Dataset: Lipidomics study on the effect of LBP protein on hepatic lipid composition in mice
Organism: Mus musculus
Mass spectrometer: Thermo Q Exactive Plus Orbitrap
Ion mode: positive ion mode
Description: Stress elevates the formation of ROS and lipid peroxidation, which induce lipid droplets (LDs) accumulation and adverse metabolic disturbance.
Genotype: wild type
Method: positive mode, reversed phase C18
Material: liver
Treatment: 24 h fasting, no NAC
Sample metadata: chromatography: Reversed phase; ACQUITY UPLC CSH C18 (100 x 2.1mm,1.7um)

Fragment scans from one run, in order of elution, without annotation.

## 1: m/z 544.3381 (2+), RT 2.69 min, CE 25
Intense (over 25%) | 184.0730
Moderate (5 to 25%) | 104.1072 / 485.2628 / 544.3389
Faint (up to 5%) | 86.0968 / 105.1105 / 146.9817 / 514.3098 / 526.3289

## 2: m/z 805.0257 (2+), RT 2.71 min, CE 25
Intense (over 25%) | 104.1072
Moderate (5 to 25%) | 543.3437 / 543.8453 / 805.0257 / 982.5793
Faint (up to 5%) | 86.0968 / 105.1105 / 184.0730 / 506.3603 / 513.8091 / 524.3690 / 983.5891 / 1505.9482 / 1506.9323

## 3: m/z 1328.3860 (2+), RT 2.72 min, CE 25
Intense (over 25%) | 104.1072 / 1067.2090
Moderate (5 to 25%) | 538.3860 / 543.3448 / 805.0259 / 805.5270 / 1066.7102 / 1067.7114
Faint (up to 5%) | 86.0968 / 105.1106 / 543.8449 / 982.5793 / 983.5889 / 1505.9650

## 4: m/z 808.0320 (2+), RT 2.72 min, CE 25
Intense (over 25%) | 104.1072 / 184.0730 / 487.2784 / 546.3517
Moderate (5 to 25%) | 86.0968 / 488.2822 / 547.3547 / 1069.7167
Faint (up to 5%) | 105.1103 / 146.9817 / 185.0759 / 341.3040 / 790.5543 / 1070.7169

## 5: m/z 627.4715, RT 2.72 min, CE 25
Intense (over 25%) | 104.1071

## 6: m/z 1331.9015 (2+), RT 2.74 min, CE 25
Intense (over 25%) | 104.1072 / 487.2788 / 546.3520 / 547.3555
Moderate (5 to 25%) | 86.0968 / 488.2818 / 1069.7163 / 1070.7184
Faint (up to 5%) | 105.1107 / 184.0736 / 301.2307 / 538.3857 / 548.3602 / 1071.7250

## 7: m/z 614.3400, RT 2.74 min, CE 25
Intense (over 25%) | 341.3042 / 542.3234
Moderate (5 to 25%) | 104.1072 / 122.0601 / 140.0703 / 158.0810 / 176.0915 / 220.0366 / 487.2786 / 546.3521 / 560.3334
Faint (up to 5%) | 276.0625 / 294.0731 / 465.2363

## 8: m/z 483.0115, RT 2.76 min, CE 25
Intense (over 25%) | 342.3076
Moderate (5 to 25%) | 341.3044
Faint (up to 5%) | 85.1012 / 95.0856 / 109.1013 / 116.0527 / 155.0102 / 196.1115 / 216.0618 / 229.9728 / 311.3136 / 422.2740 / 465.3157 / 483.0124

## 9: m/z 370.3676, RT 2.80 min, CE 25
Intense (over 25%) | 311.2935 / 370.3665
Faint (up to 5%) | 77.8210

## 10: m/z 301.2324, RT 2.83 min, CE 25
Intense (over 25%) | 79.0749 / 95.0857 / 109.1012 / 283.2814

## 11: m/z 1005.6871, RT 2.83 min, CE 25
Intense (over 25%) | 104.1072 / 184.0730 / 524.3699
Moderate (5 to 25%) | 506.3595
Faint (up to 5%) | 86.0966 / 131.0863 / 258.1094 / 341.3052

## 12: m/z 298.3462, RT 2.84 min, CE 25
Intense (over 25%) | 298.3460
Faint (up to 5%) | 280.1168 / 280.2339

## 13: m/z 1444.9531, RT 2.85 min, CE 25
Intense (over 25%) | 341.3040 / 464.3125 / 482.3230
Moderate (5 to 25%) | 310.3094 / 421.2704
Faint (up to 5%) | 155.0100 / 198.0526 / 216.0625

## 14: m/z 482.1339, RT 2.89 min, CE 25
Intense (over 25%) | 341.3042
Moderate (5 to 25%) | 310.3098
Faint (up to 5%) | 155.0103 / 198.0523 / 216.0628 / 267.2671 / 421.2706 / 464.3115

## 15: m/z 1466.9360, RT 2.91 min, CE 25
Intense (over 25%) | 461.2631 / 504.3052
Moderate (5 to 25%) | 341.3037 / 443.2526 / 526.2862
Faint (up to 5%) | 126.0709 / 342.3071 / 462.2661 / 464.3152 / 465.2350 / 482.3229 / 505.3077 / 863.5025

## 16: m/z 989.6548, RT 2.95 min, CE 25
Intense (over 25%) | 341.3044 / 367.3199 / 482.3243 / 508.3393
Moderate (5 to 25%) | 155.0098 / 216.0623 / 336.3259 / 421.2721 / 447.2859 / 464.3148 / 490.3295
Faint (up to 5%) | 184.0729 / 293.2835 / 310.3094

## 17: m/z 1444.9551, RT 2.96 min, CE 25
Intense (over 25%) | 341.3043 / 464.3131 / 482.3235
Moderate (5 to 25%) | 310.3098 / 421.2707
Faint (up to 5%) | 155.0098 / 198.0524 / 216.0628

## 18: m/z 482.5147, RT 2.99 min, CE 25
Intense (over 25%) | 341.3040
Moderate (5 to 25%) | 310.3095
Faint (up to 5%) | 155.0102 / 198.0518 / 216.0632 / 267.2682 / 421.2691 / 464.3069

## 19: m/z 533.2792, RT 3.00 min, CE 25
Intense (over 25%) | 533.2784
Faint (up to 5%) | 104.1070 / 444.2559 / 474.2670

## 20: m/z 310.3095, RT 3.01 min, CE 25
Intense (over 25%) | 310.3096
Faint (up to 5%) | 287.0253

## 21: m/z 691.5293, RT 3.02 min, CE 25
Intense (over 25%) | 691.5284
Faint (up to 5%) | 172.8739 / 172.8928 / 379.2619 / 453.2995

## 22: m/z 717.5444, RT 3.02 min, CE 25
Intense (over 25%) | 717.5436
Faint (up to 5%) | 379.2624 / 453.2993

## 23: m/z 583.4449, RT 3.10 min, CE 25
Intense (over 25%) | 102.1280
Moderate (5 to 25%) | 155.0099 / 283.2614 / 284.2656 / 301.2052 / 341.3040
Faint (up to 5%) | 162.9549 / 168.0673 / 228.9734 / 301.2432 / 397.3199 / 524.2252 / 524.3621 / 539.3840

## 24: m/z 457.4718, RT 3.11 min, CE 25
Intense (over 25%) | 228.2318 / 256.2629 / 457.4716
Faint (up to 5%) | 212.2370 / 416.2386

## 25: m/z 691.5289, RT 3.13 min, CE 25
Intense (over 25%) | 691.5287
Faint (up to 5%) | 172.8738 / 172.8926 / 379.2629 / 453.2997

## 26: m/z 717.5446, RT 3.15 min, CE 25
Intense (over 25%) | 717.5440
Faint (up to 5%) | 379.2613 / 405.2786 / 453.2992 / 479.3163

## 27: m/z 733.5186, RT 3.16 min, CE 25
Intense (over 25%) | 733.5189
Faint (up to 5%) | 168.0730 / 184.0731 / 301.2076 / 715.5327

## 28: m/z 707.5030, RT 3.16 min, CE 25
Intense (over 25%) | 707.5040
Faint (up to 5%) | 110.9528 / 150.0786 / 162.9098 / 176.8687 / 184.0733 / 227.0287 / 260.3164 / 296.0837 / 301.2326 / 349.2109 / 522.3937 / 587.0250 / 633.2076

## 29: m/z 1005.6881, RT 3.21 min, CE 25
Intense (over 25%) | 104.1072 / 184.0731 / 524.3701
Moderate (5 to 25%) | 506.3595
Faint (up to 5%) | 86.0969 / 233.7687 / 238.8542 / 300.8918 / 341.3047 / 496.3390 / 504.2973 / 510.3900 / 675.2542 / 883.4705

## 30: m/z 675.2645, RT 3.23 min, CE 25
Intense (over 25%) | 407.1409 / 675.2644
Faint (up to 5%) | 75.0271 / 75.0323 / 168.8092 / 171.8223 / 184.0732 / 301.2104 / 301.2483 / 311.1555 / 319.1938 / 337.2029 / 339.2179 / 400.1300

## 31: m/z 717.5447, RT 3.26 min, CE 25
Intense (over 25%) | 717.5438
Faint (up to 5%) | 379.2629 / 405.2775 / 453.3007 / 479.3137

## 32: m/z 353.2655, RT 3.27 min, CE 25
Intense (over 25%) | 353.2680
Faint (up to 5%) | 81.0705 / 109.1010

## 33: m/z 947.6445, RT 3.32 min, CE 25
Intense (over 25%) | 341.3040 / 466.3282 / 482.3233
Moderate (5 to 25%) | 294.3150 / 310.3088 / 312.3255 / 421.2697 / 448.3167 / 464.3125
Faint (up to 5%) | 155.0102 / 184.0731 / 198.0523 / 216.0634 / 301.2390

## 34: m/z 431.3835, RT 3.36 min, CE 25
Intense (over 25%) | 79.0455 / 81.0706 / 83.0860 / 90.9771 / 95.0860 / 97.1014 / 175.1476 / 344.1738

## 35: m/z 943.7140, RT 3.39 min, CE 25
Intense (over 25%) | 325.2106 / 641.4917
Faint (up to 5%) | 326.2132 / 640.4952 / 943.7252

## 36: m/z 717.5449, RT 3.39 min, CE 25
Intense (over 25%) | 717.5443
Faint (up to 5%) | 184.0732 / 227.2847 / 379.2629 / 405.2779 / 453.3000 / 479.3155 / 701.2286

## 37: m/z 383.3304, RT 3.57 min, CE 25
Intense (over 25%) | 383.3293
Faint (up to 5%) | 81.0702 / 118.0864 / 227.8254 / 227.8496 / 247.2434 / 249.7888 / 301.2229

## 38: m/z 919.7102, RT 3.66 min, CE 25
Intense (over 25%) | 184.0743 / 637.4906 / 639.4993 / 736.4930 / 860.4733

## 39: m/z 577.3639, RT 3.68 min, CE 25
Intense (over 25%) | 577.3629
Faint (up to 5%) | 83.0857 / 95.0857 / 104.1074 / 109.1010 / 239.2367 / 265.2509 / 301.2326 / 372.1402 / 421.1694 / 447.3005 / 518.3315 / 559.3542

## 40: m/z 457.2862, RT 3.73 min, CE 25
Intense (over 25%) | 401.2231
Moderate (5 to 25%) | 85.0288 / 345.1596 / 457.2848
Faint (up to 5%) | 86.0327 / 91.0175 / 144.1038 / 168.0830 / 228.1086 / 292.8771 / 301.2299 / 398.3319 / 401.1615 / 443.7871

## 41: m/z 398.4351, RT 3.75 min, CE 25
Intense (over 25%) | 398.4347
Faint (up to 5%) | 102.1279 / 301.2155 / 301.2509 / 350.6807

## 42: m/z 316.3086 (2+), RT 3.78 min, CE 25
Intense (over 25%) | 140.1432 / 492.4737 / 518.4882
Moderate (5 to 25%) | 279.7632 / 301.2200 / 316.3096 / 493.4776
Faint (up to 5%) | 114.0923 / 120.0537 / 120.7754 / 131.3536 / 273.5310 / 450.4273 / 519.4893

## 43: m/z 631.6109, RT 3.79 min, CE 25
Intense (over 25%) | 631.6096
Faint (up to 5%) | 140.1431 / 157.8964 / 307.0056 / 518.4886

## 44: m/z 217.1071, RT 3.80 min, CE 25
Intense (over 25%) | 111.0442 / 155.0700 / 173.0804 / 217.1055
Moderate (5 to 25%) | 83.0492 / 89.0598 / 101.0599 / 129.0544 / 199.0953
Faint (up to 5%) | 80.9481 / 133.1018 / 143.0706

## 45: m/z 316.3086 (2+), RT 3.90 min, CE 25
Intense (over 25%) | 140.1431 / 492.4741
Moderate (5 to 25%) | 316.3095 / 493.4783 / 518.4901 / 519.4911
Faint (up to 5%) | 84.0808 / 141.1469 / 141.8105 / 147.0199 / 279.7638 / 301.2252 / 450.4244 / 492.5414

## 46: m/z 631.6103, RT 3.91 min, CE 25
Intense (over 25%) | 631.6098
Faint (up to 5%) | 140.1435 / 239.9172 / 301.2087 / 301.2477 / 342.3436 / 412.2205 / 518.4880

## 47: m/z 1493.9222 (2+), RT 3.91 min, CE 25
Intense (over 25%) | 226.6703 / 245.1311 / 301.2415 / 358.2126 / 387.2075 / 429.2544 / 500.2899 / 599.3615 / 852.4819 / 969.5856 / 1315.3049 / 1400.3615 / 1449.8925 / 1493.9130

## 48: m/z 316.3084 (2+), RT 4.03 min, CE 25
Intense (over 25%) | 140.1433 / 492.4744
Moderate (5 to 25%) | 279.7635 / 301.2417 / 316.3106 / 450.4322 / 493.4784 / 518.4886
Faint (up to 5%) | 102.5721 / 115.9620 / 169.7465 / 184.4871 / 279.0701 / 476.9034

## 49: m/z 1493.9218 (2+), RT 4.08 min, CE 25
Intense (over 25%) | 86.0969 / 245.1314 / 301.2115 / 301.2457 / 442.0429 / 486.2709 / 500.2896 / 559.0402 / 827.0402 / 1121.6626 / 1400.3507 / 1471.0079 / 1493.9175 / 2253.0789

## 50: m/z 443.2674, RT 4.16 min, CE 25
Intense (over 25%) | 341.2355 / 359.2460
Moderate (5 to 25%) | 323.2247 / 364.2518 / 397.2615 / 443.2659
Faint (up to 5%) | 149.0120 / 177.0063 / 367.2518 / 382.2611 / 383.2829 / 401.2939 / 415.2739 / 438.2866

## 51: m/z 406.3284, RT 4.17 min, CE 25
Intense (over 25%) | 360.3227 / 406.3283
Faint (up to 5%) | 80.0114 / 144.9134 / 166.8284 / 273.2590 / 302.0334

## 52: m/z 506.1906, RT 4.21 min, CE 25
Intense (over 25%) | 90.9770 / 301.2154 / 463.2690
Moderate (5 to 25%) | 110.9517 / 144.9175 / 184.0735 / 197.2493 / 343.3100 / 506.1938

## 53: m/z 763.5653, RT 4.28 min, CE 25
Intense (over 25%) | 763.5684
Moderate (5 to 25%) | 184.0727
Faint (up to 5%) | 110.1336 / 185.0789 / 195.7710 / 625.7162 / 704.3959

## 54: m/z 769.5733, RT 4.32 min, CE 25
Intense (over 25%) | 769.5726
Faint (up to 5%) | 329.2419 / 429.2761 / 463.3195 / 503.3135

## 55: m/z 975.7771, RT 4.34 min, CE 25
Intense (over 25%) | 671.5389
Moderate (5 to 25%) | 327.2261
Faint (up to 5%) | 167.8766 / 407.2936 / 670.5432

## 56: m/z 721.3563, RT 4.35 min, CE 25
Intense (over 25%) | 721.3550
Faint (up to 5%) | 80.1482 / 180.3302 / 184.0737

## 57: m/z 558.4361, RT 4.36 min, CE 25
Intense (over 25%) | 256.2628 / 558.4357
Faint (up to 5%) | 88.0758 / 102.0917 / 245.1573 / 378.2883 / 378.7906 / 379.2916 / 515.3098 / 540.4213

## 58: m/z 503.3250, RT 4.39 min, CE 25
Intense (over 25%) | 362.2759 / 460.2493
Moderate (5 to 25%) | 81.0892 / 117.0704 / 135.8897 / 203.1806 / 204.1827 / 341.2352 / 383.1788 / 443.2676 / 457.2198

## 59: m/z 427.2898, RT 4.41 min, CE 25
Intense (over 25%) | 161.0292 / 427.2892
Moderate (5 to 25%) | 179.0402 / 341.3055 / 361.2802
Faint (up to 5%) | 110.9436 / 143.0189 / 144.9007 / 161.0514 / 202.0555 / 301.2198 / 326.2989 / 399.2957 / 405.8225

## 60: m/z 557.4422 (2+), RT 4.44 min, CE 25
Intense (over 25%) | 378.2882 / 378.7898
Moderate (5 to 25%) | 245.1580 / 398.8017
Faint (up to 5%) | 94.5683 / 95.0861 / 112.0284 / 223.0480 / 245.6596 / 265.6718 / 341.2348 / 341.3047 / 399.3035 / 415.2714

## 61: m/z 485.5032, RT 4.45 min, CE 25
Intense (over 25%) | 256.2628
Moderate (5 to 25%) | 228.2315 / 284.2942 / 485.5031

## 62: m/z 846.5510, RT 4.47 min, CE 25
Intense (over 25%) | 184.0730
Moderate (5 to 25%) | 100.1124 / 547.4680 / 549.4854 / 573.4865 / 575.5013
Faint (up to 5%) | 81.0703 / 86.0968 / 95.0856 / 125.0000 / 601.5170 / 663.4609 / 773.3881 / 828.5430

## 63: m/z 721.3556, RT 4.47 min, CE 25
Intense (over 25%) | 721.3549
Faint (up to 5%) | 80.1482 / 180.3296

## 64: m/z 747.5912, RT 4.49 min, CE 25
Intense (over 25%) | 747.5911
Faint (up to 5%) | 83.0633 / 83.0697 / 186.8886 / 186.9102 / 407.2939 / 481.3307

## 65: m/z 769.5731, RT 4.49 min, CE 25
Intense (over 25%) | 769.5724
Faint (up to 5%) | 329.2419 / 429.2742 / 463.3196 / 503.3130

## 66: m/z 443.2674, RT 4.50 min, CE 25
Intense (over 25%) | 341.2355 / 359.2459
Moderate (5 to 25%) | 323.2246 / 364.2513 / 397.2616 / 443.2677
Faint (up to 5%) | 149.0116 / 177.0060 / 367.2506 / 382.2622 / 383.2833 / 401.2928 / 415.2733 / 438.2899

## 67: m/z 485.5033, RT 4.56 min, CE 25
Intense (over 25%) | 256.2629 / 485.5031
Moderate (5 to 25%) | 228.2314 / 284.2942
Faint (up to 5%) | 228.2075

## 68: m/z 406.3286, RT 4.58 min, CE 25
Intense (over 25%) | 360.3225 / 406.3294
Moderate (5 to 25%) | 110.9553 / 243.0656 / 301.2364

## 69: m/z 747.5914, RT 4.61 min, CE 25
Intense (over 25%) | 747.5908
Faint (up to 5%) | 83.0632 / 83.0695 / 186.8884 / 186.9101 / 407.2932 / 463.3216 / 481.3303

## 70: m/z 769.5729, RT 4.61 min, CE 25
Intense (over 25%) | 769.5723
Faint (up to 5%) | 329.2416 / 429.2760 / 463.3201 / 503.3109

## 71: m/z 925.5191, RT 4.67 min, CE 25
Intense (over 25%) | 337.2727
Faint (up to 5%) | 79.0542 / 81.0703 / 83.0861 / 93.0700 / 95.0859 / 97.1013 / 107.0849 / 109.1013 / 121.1008 / 123.1167 / 135.1163 / 263.2353

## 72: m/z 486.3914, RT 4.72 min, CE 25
Intense (over 25%) | 486.3911
Moderate (5 to 25%) | 256.2639 / 257.2660
Faint (up to 5%) | 382.3472 / 407.4218 / 427.2933

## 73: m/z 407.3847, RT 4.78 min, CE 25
Intense (over 25%) | 407.3848
Faint (up to 5%) | 101.8502 / 227.0265 / 301.2200 / 351.3219 / 361.3235

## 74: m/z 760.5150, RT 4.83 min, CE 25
Intense (over 25%) | 148.0036 / 184.0730 / 502.2590
Moderate (5 to 25%) | 395.2527 / 484.2490 / 520.2696
Faint (up to 5%) | 86.0968 / 89.0596 / 110.9443 / 133.0860 / 139.1238 / 376.2580 / 394.2693 / 537.0916

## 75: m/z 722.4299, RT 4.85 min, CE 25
Intense (over 25%) | 102.1280

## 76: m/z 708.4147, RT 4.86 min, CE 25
Intense (over 25%) | 88.1124

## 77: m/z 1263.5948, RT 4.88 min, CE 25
Intense (over 25%) | 643.2911
Faint (up to 5%) | 160.8148 / 684.3172

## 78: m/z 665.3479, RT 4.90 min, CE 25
Intense (over 25%) | 496.2662 / 497.2714 / 553.3350 / 621.3102 / 622.3129
Moderate (5 to 25%) | 165.1951 / 509.1834 / 552.3389 / 565.2479 / 609.3981

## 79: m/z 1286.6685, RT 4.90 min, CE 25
Intense (over 25%) | 621.3103
Moderate (5 to 25%) | 335.1753 / 509.1844 / 565.2485 / 666.3678
Faint (up to 5%) | 271.2052 / 279.1135 / 301.2107 / 301.2525 / 433.1569 / 453.1205 / 715.0240

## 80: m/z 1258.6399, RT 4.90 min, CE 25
Intense (over 25%) | 509.1845 / 565.2468 / 621.3101
Moderate (5 to 25%) | 271.2049 / 279.1140 / 335.1758 / 453.1219
Faint (up to 5%) | 213.1635 / 215.1426 / 223.0520 / 241.1964 / 243.1732 / 301.2295 / 621.4307

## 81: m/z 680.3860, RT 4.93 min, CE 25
Intense (over 25%) | 495.2655 / 551.3262 / 607.3895 / 621.3098
Moderate (5 to 25%) | 271.2038 / 279.1136 / 335.1763 / 453.1207 / 509.1830 / 565.2469 / 663.4578
Faint (up to 5%) | 301.2414 / 433.1537 / 439.1990

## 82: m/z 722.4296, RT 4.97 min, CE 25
Intense (over 25%) | 102.1280

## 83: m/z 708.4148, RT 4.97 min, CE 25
Intense (over 25%) | 88.1125

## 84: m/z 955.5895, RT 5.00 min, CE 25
Intense (over 25%) | 955.5865
Faint (up to 5%) | 90.0196 / 110.9469 / 124.0174 / 184.0730 / 226.9557 / 238.8862 / 238.9121 / 301.2146 / 369.2047 / 677.4024 / 703.4121 / 734.4309

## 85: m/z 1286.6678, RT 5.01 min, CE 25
Intense (over 25%) | 621.3105
Moderate (5 to 25%) | 301.2323 / 335.1748 / 509.1807 / 565.2463 / 666.3672
Faint (up to 5%) | 167.1391 / 228.1188 / 312.1685 / 548.8252 / 568.8008 / 698.5642 / 727.6707

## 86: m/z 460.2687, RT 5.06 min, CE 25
Intense (over 25%) | 119.0856
Moderate (5 to 25%) | 135.0801 / 281.1371 / 415.2102
Faint (up to 5%) | 95.0861 / 107.0861 / 110.9488 / 129.0541 / 147.0646 / 173.9807 / 230.0649 / 443.3875

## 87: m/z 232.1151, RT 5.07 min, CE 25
Intense (over 25%) | 232.1147
Faint (up to 5%) | 76.1033 / 110.9454

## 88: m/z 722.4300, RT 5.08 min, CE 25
Intense (over 25%) | 102.1280

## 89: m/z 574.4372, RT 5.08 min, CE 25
Intense (over 25%) | 102.1280

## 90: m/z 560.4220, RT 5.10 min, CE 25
Intense (over 25%) | 88.1124

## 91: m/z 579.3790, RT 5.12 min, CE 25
Intense (over 25%) | 579.3790
Faint (up to 5%) | 144.8378 / 144.8523 / 449.3155 / 561.3697
